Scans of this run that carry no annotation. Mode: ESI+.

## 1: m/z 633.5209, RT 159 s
59.063:22 353.201:3 355.213:2 498.140:1 515.241:2 515.266:2 529.196:1 529.238:1 534.354:2 548.415:1 615.439:2 616.365:1 616.507:4 631.484:2 633.518:100

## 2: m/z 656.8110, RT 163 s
525.184:6 526.186:5 527.184:9 581.244:18 582.245:11 583.247:41 584.253:9 637.304:59 638.312:7 639.312:100 640.315:35 654.327:5 656.810:11

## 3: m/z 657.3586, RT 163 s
528.189:6 581.243:7 582.246:5 583.246:11 584.250:34 637.304:13 638.310:13 640.315:100

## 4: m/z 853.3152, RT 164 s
217.018:27 659.284:59 853.311:100

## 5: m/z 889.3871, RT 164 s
59.062:6 195.036:30 253.089:100 695.358:26 889.387:25

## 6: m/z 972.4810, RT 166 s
581.244:15 637.305:100 654.332:24 972.485:16

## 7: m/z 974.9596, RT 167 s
525.175:4 581.242:18 637.307:100 638.316:6 639.324:8 654.331:15 659.287:87 974.969:48

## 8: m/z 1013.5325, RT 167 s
376.329:19 377.239:6 377.308:5 377.329:9 581.230:10 637.307:100 654.322:20 659.284:15 695.359:10 695.385:7 736.410:80 737.413:5 819.249:5 831.358:5 893.233:5 893.276:21 953.508:7 974.927:7 1013.523:11

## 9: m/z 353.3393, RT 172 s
59.063:5 146.873:19 148.889:25 195.037:7 232.983:100 250.992:17 293.004:84 311.013:12 353.341:28

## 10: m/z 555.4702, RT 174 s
59.063:18 73.047:2 207.033:4 208.029:3 208.034:2 223.064:12 224.061:5 250.962:3 267.999:9 281.045:2 282.048:12 298.084:2 332.985:3 355.074:16 356.066:34 371.101:24 372.079:4 372.102:24 372.119:4 374.945:2 390.966:2 435.002:3 495.326:2 497.283:2 519.474:2 538.140:3 538.158:4 555.473:100

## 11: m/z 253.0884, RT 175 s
59.063:39 116.968:59 134.979:6 195.036:100 253.090:16

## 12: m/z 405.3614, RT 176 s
59.061:28 71.092:10 79.053:10 83.098:8 116.968:9 149.030:17 151.100:31 195.035:77 205.128:16 214.978:8 238.912:29 239.006:18 300.969:10 319.291:25 319.299:22 328.197:10 329.314:5 345.091:16 346.020:18 370.211:16 370.273:5 370.298:100 388.296:28 388.345:19

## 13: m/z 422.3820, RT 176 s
89.061:11 133.087:7 151.098:23 301.278:5 319.286:100 321.211:4 405.358:33 422.388:28

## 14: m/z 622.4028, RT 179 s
184.074:29 443.221:1 447.212:1 506.293:4 542.449:1 562.394:5 569.439:1 587.451:3 587.483:3 587.520:1 605.461:2 605.505:2 620.626:2 622.406:100

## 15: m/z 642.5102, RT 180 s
89.059:13 133.080:13 155.084:7 177.104:6 245.220:4 295.228:10 343.320:14 362.233:40 522.358:16 607.574:7 625.477:100 640.441:12

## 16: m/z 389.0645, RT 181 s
116.968:32 134.978:5 195.036:100 371.054:22 389.064:8

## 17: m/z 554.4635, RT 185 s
207.032:9 223.063:30 266.997:25 281.050:25 297.082:6 355.069:77 371.100:100 537.144:7 537.434:18 554.460:43

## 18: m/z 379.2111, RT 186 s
101.064:8 149.022:39 172.944:10 195.032:6 196.947:5 214.954:100 217.016:17 256.962:14 257.011:15 258.965:27 275.005:6 275.017:7 276.254:5 280.097:42 318.995:18 362.317:5 379.216:27

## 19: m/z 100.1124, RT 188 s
55.057:100 83.087:70 100.114:51

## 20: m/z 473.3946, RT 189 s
59.062:4 88.077:78 116.969:10 134.978:5 195.035:66 201.045:4 237.084:32 279.096:67 279.182:4 473.394:100

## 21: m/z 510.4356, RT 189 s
89.058:10 97.101:3 104.105:9 133.080:9 133.095:11 177.118:4 184.077:34 283.174:20 343.332:7 345.920:3 390.966:4 437.245:4 492.371:12 493.371:17 493.412:65 493.439:14 510.436:100

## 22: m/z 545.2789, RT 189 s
165.033:5 183.038:16 183.051:8 229.003:38 240.086:5 272.061:5 379.104:14 379.114:7 435.166:100 545.272:44

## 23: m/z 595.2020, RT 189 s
59.062:17 279.220:7 312.282:4 392.367:5 401.187:14 401.199:8 412.323:5 414.959:9 436.329:5 524.436:7 524.454:7 532.898:5 542.466:11 559.469:17 560.473:100 560.525:6 577.486:13 578.460:20 578.486:30 578.500:11

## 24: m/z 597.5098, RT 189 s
59.063:4 263.239:6 281.242:19 317.272:11 319.217:6 403.356:5 428.368:5 429.376:7 526.462:11 526.482:4 526.508:6 544.483:26 561.466:6 562.488:100 579.498:37 580.482:9 580.509:14 597.516:12

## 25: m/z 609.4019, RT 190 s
59.061:4 59.065:4 167.070:19 279.235:3 415.204:8 415.224:3 429.059:4 433.366:67 512.683:5 574.452:10 592.509:5 609.399:100

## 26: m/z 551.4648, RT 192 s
135.118:4 141.045:13 195.037:8 197.094:5 253.094:4 265.218:6 279.215:6 357.160:5 357.271:15 357.353:20 379.275:10 413.327:5 417.327:7 471.388:12 489.221:6 491.210:19 491.246:6 491.344:17 493.273:8 497.444:14 515.426:14 515.442:7 533.464:100 533.497:26 551.463:93

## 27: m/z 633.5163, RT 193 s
59.062:14 91.058:1 116.967:1 195.029:1 195.039:5 217.016:1 240.086:3 241.079:1 289.218:1 353.193:2 439.304:5 439.342:4 533.344:1 533.370:1 534.353:6 534.378:2 557.359:2 571.205:3 573.201:3 573.230:3 573.365:2 575.466:5 616.362:1 616.516:5 631.382:1 633.512:100

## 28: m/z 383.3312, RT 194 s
323.225:100 341.235:14 383.330:62

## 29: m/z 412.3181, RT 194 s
100.112:7 217.016:100 218.021:96 232.983:11 275.256:14 293.001:7 330.246:12 352.031:4 352.315:28

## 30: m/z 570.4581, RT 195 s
89.062:5 133.085:7 177.112:4 195.039:2 279.235:2 371.227:29 376.318:3 377.334:4 406.233:8 445.023:5 459.028:4 465.248:3 466.254:4 481.456:3 499.444:15 499.472:2 510.294:3 514.112:2 517.457:21 517.487:3 535.464:23 535.493:3 535.530:2 552.416:2 553.374:5 553.428:7 553.480:25 570.460:100

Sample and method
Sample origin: Homo sapiens
Study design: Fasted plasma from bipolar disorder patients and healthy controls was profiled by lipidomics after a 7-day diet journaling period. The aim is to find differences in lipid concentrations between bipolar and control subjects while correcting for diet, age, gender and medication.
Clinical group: bipolar disorder (type I)
Method: positive mode QTOF
Material: fasted plasma
Dataset: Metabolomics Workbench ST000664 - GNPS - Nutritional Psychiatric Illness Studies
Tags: Metabolomics Workbench, ST000664, MS analysis
Repository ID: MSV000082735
